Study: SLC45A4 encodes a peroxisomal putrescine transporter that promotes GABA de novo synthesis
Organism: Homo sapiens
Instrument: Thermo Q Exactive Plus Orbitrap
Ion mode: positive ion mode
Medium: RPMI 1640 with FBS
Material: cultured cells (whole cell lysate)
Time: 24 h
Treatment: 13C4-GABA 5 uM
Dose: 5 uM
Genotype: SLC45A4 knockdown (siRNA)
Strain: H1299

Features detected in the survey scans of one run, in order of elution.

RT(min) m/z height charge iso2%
6.17 272.044 1.6e5 - -
6.17 276.850 1.4e5 - -
6.17 530.821 1.3e5 - -
6.17 329.061 1.2e5 - -
6.17 438.787 1.2e5 - -
6.17 628.797 1.1e5 - -
6.17 476.903 1.0e5 - -
6.17 474.764 9.7e4 - -
6.17 532.804 8.8e4 - -
6.17 411.876 8.8e4 1 -
6.17 358.813 7.6e4 - -
6.17 530.846 6.8e4 - -
6.17 416.874 6.8e4 - -
6.17 488.807 6.3e4 - -
6.17 418.853 6.0e4 - -
6.17 534.804 5.4e4 - -
6.17 434.848 5.0e4 - -
6.17 648.871 4.9e4 - -
6.17 317.896 4.6e4 - -
6.17 546.848 4.1e4 - -
6.17 436.827 4.0e4 - -
6.18 474.906 2.5e5 - -
6.18 336.852 2.3e5 - -
6.18 393.909 2.1e5 - -
6.18 377.930 1.6e5 - -
6.18 196.961 1.1e5 - -
6.18 243.099 6.8e4 - -
6.18 98.926 6.0e4 - -
6.18 418.869 5.5e4 - -
6.18 282.947 4.9e4 - -
6.18 258.878 4.8e4 - -
6.18 200.945 4.6e4 - -
6.18 434.867 4.5e4 - -
6.18 476.762 4.5e4 - -
6.18 84.912 4.3e4 - -
6.18 102.034 4.3e4 - -
6.18 420.868 3.8e4 - -
6.18 209.105 3.7e4 - -
6.18 672.695 3.4e4 - -
6.18 338.831 2.4e5 - -
6.18 330.818 2.1e5 - -
6.18 140.959 1.8e5 - -
6.18 347.182 9.4e4 - -
6.18 536.764 8.9e4 - -
6.18 81.988 8.0e4 - -
6.18 590.858 6.2e4 - -
6.18 203.068 5.0e4 - -
6.18 303.120 4.9e4 - -
6.18 362.912 4.6e4 - -
6.18 267.107 4.1e4 - -
6.18 373.832 4.0e4 - -
6.18 322.874 3.4e4 - -
6.18 278.865 3.2e4 - -
6.19 376.787 2.4e5 - -
6.19 312.901 2.3e5 - -
6.19 424.281 2.1e5 - -
6.19 429.239 1.8e5 - -
6.19 277.104 1.2e5 - -
6.19 382.112 1.1e5 - -
6.19 434.828 1.1e5 - -
6.19 448.872 1.0e5 - -
6.19 77.927 9.1e4 - -
6.19 491.886 8.9e4 - -
6.19 630.778 7.1e4 - -
6.19 245.114 5.2e4 - -
6.19 294.879 5.1e4 - -
6.19 297.930 5.1e4 - -
6.19 320.857 4.6e4 - -
6.19 726.771 4.2e4 - -
6.19 388.860 4.2e4 - -
6.19 553.089 3.7e4 - -
6.19 239.977 1.8e5 - -
6.19 409.271 1.1e5 - -
6.19 140.917 8.8e4 - -
6.19 188.068 4.1e4 - -
6.20 266.115 1.0e5 - -
6.20 378.785 9.1e4 - -
6.20 285.182 8.9e4 - -
6.20 412.763 6.5e4 - -
6.20 317.114 2.6e5 - -
6.20 198.950 1.3e5 - -
6.20 476.743 1.0e5 - -
6.20 640.697 5.7e4 - -
6.21 638.698 9.6e4 - -
6.21 314.897 9.4e4 - -
6.21 195.881 7.7e4 - -
6.21 316.087 5.4e4 - -
6.21 166.667 4.8e4 - -
6.21 414.743 4.3e4 - -
6.21 287.125 4.1e4 - -
6.21 389.073 4.0e4 - -
6.21 329.208 1.3e5 - -
6.21 322.891 7.4e4 - -
6.21 223.999 4.4e4 - -
6.22 139.914 1.7e5 - -
6.22 256.973 1.6e5 - -
6.22 318.895 1.2e5 - -
6.22 354.081 7.3e4 - -
6.22 122.964 5.4e4 - -
6.22 440.786 4.6e4 - -
6.22 383.107 3.9e4 - -
6.22 298.813 3.6e4 - -
6.23 279.081 5.5e4 - -
6.23 223.173 3.5e4 - -
6.23 352.893 1.2e5 - -
6.23 550.895 1.0e5 - -
6.23 432.840 1.0e5 - -
6.23 290.144 4.6e4 - -
6.23 390.830 4.0e4 - -
6.23 298.948 3.8e4 - -
6.24 229.083 6.4e4 - -
6.24 223.002 3.2e4 - -
6.24 255.951 3.2e4 - -
6.24 320.892 9.6e4 - -
6.24 162.899 7.8e4 - -
6.25 224.186 1.4e5 - -
6.25 202.097 6.8e4 - -
6.25 179.035 5.0e4 - -
6.25 102.034 4.2e4 - -
6.25 208.110 4.5e4 - -
6.26 252.918 1.0e5 - -
6.26 534.918 5.4e4 - -
6.26 217.047 3.7e4 - -
6.27 334.864 1.8e5 - -
6.27 292.853 9.3e4 - -
6.27 223.191 1.9e5 - -
6.27 202.180 5.3e4 - -
6.27 187.120 4.2e4 - -
6.27 325.143 3.5e4 - -
6.27 261.109 3.1e4 - -
6.28 216.867 6.3e4 - -
6.28 85.077 4.3e4 - -
6.28 277.826 5.0e4 - -
6.28 336.862 4.2e4 - -
6.29 162.114 3.7e4 - -
6.29 170.155 1.2e5 - -
6.29 266.018 3.2e4 - -
6.30 157.097 7.3e4 - -
6.30 163.125 4.3e4 - -
6.30 214.962 1.9e5 - -
6.30 166.135 7.9e4 - -
6.32 164.141 1.8e5 - -
6.33 147.112 3.5e4 - -
6.33 110.060 3.3e4 - -
6.33 199.169 3.3e4 - -
6.33 297.903 6.2e4 - -
6.33 255.097 4.4e4 - -
6.34 452.918 1.6e5 - -
6.34 99.092 3.6e4 - -
6.35 194.117 1.1e5 - -
6.35 112.112 4.9e4 - -
6.35 207.078 4.8e4 - -
6.36 288.289 8.8e4 - -
6.36 195.044 3.6e4 - -
6.36 425.285 3.4e4 - -
6.36 146.165 2.3e5 - -
6.36 230.247 4.2e4 - -
6.36 394.930 3.6e4 - -
6.36 340.961 3.2e4 - -
6.37 150.112 5.5e4 - -
6.37 129.139 5.2e4 - -
6.37 410.907 4.1e4 - -
6.37 128.107 4.1e4 - -
6.37 240.953 3.6e4 - -
6.38 115.123 4.1e4 - -
6.39 226.047 5.5e4 - -
6.40 395.967 9.9e4 - -
6.40 211.012 7.2e4 - -
6.40 196.154 5.3e4 - -
6.40 252.188 4.2e4 - -
6.40 186.112 3.7e4 - -
6.40 186.024 3.7e4 - -
6.40 185.059 3.2e4 - -
6.40 76.076 3.2e4 - -
6.40 89.079 5.5e4 - -
6.40 361.184 4.7e4 - -
6.40 256.154 4.6e4 - -
6.40 182.117 4.1e4 - -
6.40 198.185 3.2e4 - -
6.41 145.097 3.8e4 - -
6.41 202.019 3.8e4 - -
6.42 130.086 6.4e4 - -
6.42 240.131 5.3e4 - -
6.42 172.097 5.0e4 - -
6.42 225.029 4.4e4 - -
6.42 235.154 3.4e4 - -
6.42 195.031 3.2e4 - -
6.42 379.251 1.3e5 - -
6.42 90.092 9.7e4 - -
6.42 371.315 4.7e4 - -
6.42 247.226 4.5e4 - -
6.42 322.185 3.7e4 - -
6.42 89.060 3.6e4 - -
6.42 240.180 3.4e4 - -
6.43 332.148 1.3e5 1 -
6.43 264.253 6.2e4 - -
6.43 117.091 5.5e4 - -
6.43 256.175 5.2e4 - -
6.43 244.190 5.1e4 - -
6.43 125.107 4.9e4 - -
6.43 307.062 4.6e4 - -
6.43 296.953 4.3e4 - -
6.43 238.201 4.0e4 - -
6.43 205.998 3.5e4 - -
6.43 142.122 3.5e4 - -
6.43 179.118 3.2e4 - -
6.43 185.049 3.2e4 - -
6.43 136.062 2.6e5 - -
6.43 343.153 1.6e5 - -
6.43 122.074 1.1e5 - -
6.43 184.003 6.7e4 - -
6.43 125.025 6.1e4 - -
6.43 222.112 5.4e4 - -
6.43 239.148 4.7e4 - -
6.43 211.096 4.0e4 - -
6.43 455.980 3.8e4 - -
6.43 237.944 3.7e4 - -
6.43 165.112 3.5e4 - -
6.43 207.992 3.3e4 - -
6.44 106.087 1.8e5 - -
6.44 202.056 1.7e5 - -
6.44 281.029 1.4e5 - -
6.44 282.013 1.3e5 - -
6.44 419.274 1.0e5 - -
6.44 101.071 1.0e5 - -
6.44 200.004 9.3e4 - -
6.44 256.964 7.6e4 - -
6.44 226.180 6.6e4 - -
6.44 512.930 6.2e4 - -
6.44 125.071 6.1e4 - -
6.44 406.279 5.2e4 - -
6.44 326.253 5.0e4 - -
6.44 309.226 4.9e4 - -
6.44 105.034 4.9e4 - -
6.44 166.086 4.8e4 - -
6.44 419.315 4.6e4 - -
6.44 205.993 4.3e4 - -
6.44 440.002 4.2e4 - -
6.44 388.341 3.8e4 - -
6.44 337.980 3.6e4 - -
6.44 219.174 3.6e4 - -
6.44 287.220 3.4e4 - -
6.44 243.054 3.2e4 - -
6.44 178.123 1.3e5 - -
6.44 228.195 1.3e5 - -
6.44 146.980 1.3e5 - -
6.44 294.154 1.2e5 - -
6.44 212.149 1.2e5 - -
6.44 239.018 7.9e4 - -
6.44 200.201 7.3e4 - -
6.44 444.379 6.6e4 - -
6.44 325.019 6.2e4 - -
6.44 189.018 4.6e4 - -
6.44 244.066 4.6e4 - -
6.44 102.059 4.5e4 - -
6.44 158.972 4.4e4 - -
6.44 157.134 4.3e4 - -
6.44 284.185 4.1e4 - -
6.44 200.128 3.8e4 - -
6.44 399.250 3.7e4 - -
6.44 342.975 3.6e4 - -
6.45 323.039 2.0e5 1 -
6.45 277.128 1.6e5 - -
6.45 210.170 1.3e5 - -
6.45 204.016 1.2e5 - -
6.45 299.970 1.1e5 - -
6.45 340.996 1.0e5 - -
6.45 119.073 8.2e4 - -
6.45 297.007 8.0e4 - -
6.45 74.061 6.9e4 - -
6.45 401.206 6.2e4 - -
6.45 139.050 5.9e4 - -
6.45 240.002 5.8e4 - -
6.45 358.011 5.6e4 - -
6.45 202.027 4.9e4 - -
6.45 192.138 4.4e4 - -
6.45 165.965 4.3e4 - -
6.45 116.986 3.9e4 - -
6.45 184.024 3.8e4 - -
6.45 191.128 3.5e4 - -
6.45 148.097 3.4e4 - -
6.45 208.169 3.2e4 - -
6.46 149.059 1.2e5 - -
6.46 255.980 1.1e5 - -
6.46 308.279 1.0e5 - -
6.46 203.995 9.0e4 - -
6.46 103.043 8.9e4 - -
6.46 156.138 5.1e4 - -
6.46 159.970 4.1e4 - -
6.46 180.995 3.9e4 - -
6.46 99.056 3.7e4 - -
6.46 342.034 3.6e4 - -
6.46 98.072 3.3e4 - -
6.46 302.196 3.2e4 - -
6.46 168.123 2.2e5 - -
6.46 436.941 1.2e5 - -
6.46 117.066 1.0e5 - -
6.46 121.067 9.6e4 - -
6.46 79.044 9.2e4 - -
6.46 139.018 9.0e4 - -
6.46 176.996 7.3e4 - -
6.46 334.920 5.1e4 - -
6.46 166.048 4.1e4 - -
6.46 310.222 4.1e4 - -
6.46 156.102 4.0e4 - -
6.46 162.899 3.9e4 - -
6.46 102.034 3.9e4 - -
6.46 281.929 3.4e4 - -
6.46 202.000 3.4e4 - -
6.47 167.055 9.0e4 - -
6.47 92.071 7.6e4 - -
6.47 96.045 5.5e4 - -
6.47 124.076 4.7e4 - -
6.47 344.157 3.4e4 - -
6.47 224.979 3.4e4 - -
6.47 322.005 3.4e4 - -
6.47 518.946 5.2e4 - -
6.47 170.117 4.1e4 - -
6.47 458.934 4.1e4 - -
6.47 147.080 3.3e4 - -
6.47 263.978 3.3e4 - -
6.48 322.989 9.7e4 - -
6.48 364.016 9.1e4 - -
6.48 264.976 7.0e4 - -
6.48 302.915 5.3e4 - -
6.48 200.893 3.8e4 - -
6.48 379.993 1.3e5 - -
6.48 318.947 1.3e5 - -
6.48 265.955 5.1e4 - -
6.48 378.959 3.7e4 - -
6.48 80.954 3.7e4 - -
6.48 101.060 3.2e4 - -
6.49 218.943 1.9e5 - -
6.49 184.920 1.8e5 - -
6.49 404.992 1.3e5 - -
6.49 240.975 6.7e4 - -
6.49 183.011 6.2e4 - -
6.49 122.945 5.0e4 - -
6.49 381.253 4.9e4 - -
6.49 460.962 3.6e4 - -
6.50 286.942 1.7e5 - -
6.50 134.118 1.5e5 - -
6.50 250.891 1.2e5 - -
6.50 181.981 1.1e5 - -
6.50 146.925 1.1e5 - -
6.50 106.951 5.9e4 - -
6.50 244.932 5.3e4 - -
6.50 334.873 5.0e4 - -
6.50 312.891 4.4e4 - -
6.50 442.961 1.8e5 - -
6.50 225.997 1.2e5 - -
6.50 239.088 1.0e5 - -
6.50 184.971 7.0e4 - -
6.50 368.944 5.9e4 - -
6.50 288.944 5.6e4 - -
6.50 332.894 5.3e4 - -
6.50 245.971 5.3e4 - -
6.50 568.998 4.2e4 - -
6.50 524.964 3.5e4 - -
6.51 266.922 1.9e5 - -
6.51 157.083 1.9e5 - -
6.51 165.001 1.5e5 - -
6.51 226.930 1.3e5 - -
6.51 408.937 1.2e5 - -
6.51 313.234 1.2e5 - -
6.51 358.918 1.0e5 - -
6.51 129.052 1.0e5 - -
6.51 274.936 9.3e4 - -
6.51 231.254 9.0e4 - -
6.51 264.985 8.2e4 - -
6.51 300.946 7.8e4 - -
6.51 486.995 7.1e4 - -
6.51 384.976 6.3e4 - -
6.51 526.882 5.7e4 - -
6.51 434.970 5.1e4 - -
6.51 280.953 2.5e5 - -
6.51 380.900 1.7e5 - -
6.51 122.964 1.4e5 - -
6.51 490.941 1.3e5 - -
6.51 248.966 1.2e5 - -
6.51 524.903 1.1e5 - -
6.51 462.903 1.1e5 - -
6.51 282.949 1.0e5 - -
6.51 556.912 8.8e4 - -
6.51 422.885 8.3e4 - -
6.51 444.960 8.2e4 - -
6.51 546.884 7.3e4 - -
6.51 340.881 7.0e4 - -
6.51 213.109 5.3e4 - -
6.52 331.003 2.5e5 - -
6.52 450.948 2.4e5 - -
6.52 460.923 2.1e5 - -
6.52 390.936 2.0e5 - -
6.52 362.956 1.6e5 - -
6.52 522.923 1.6e5 - -
6.52 367.978 1.3e5 - -
6.52 348.977 1.3e5 - -
6.52 187.119 1.2e5 - -
6.52 438.942 1.2e5 - -
6.52 638.915 1.1e5 - -
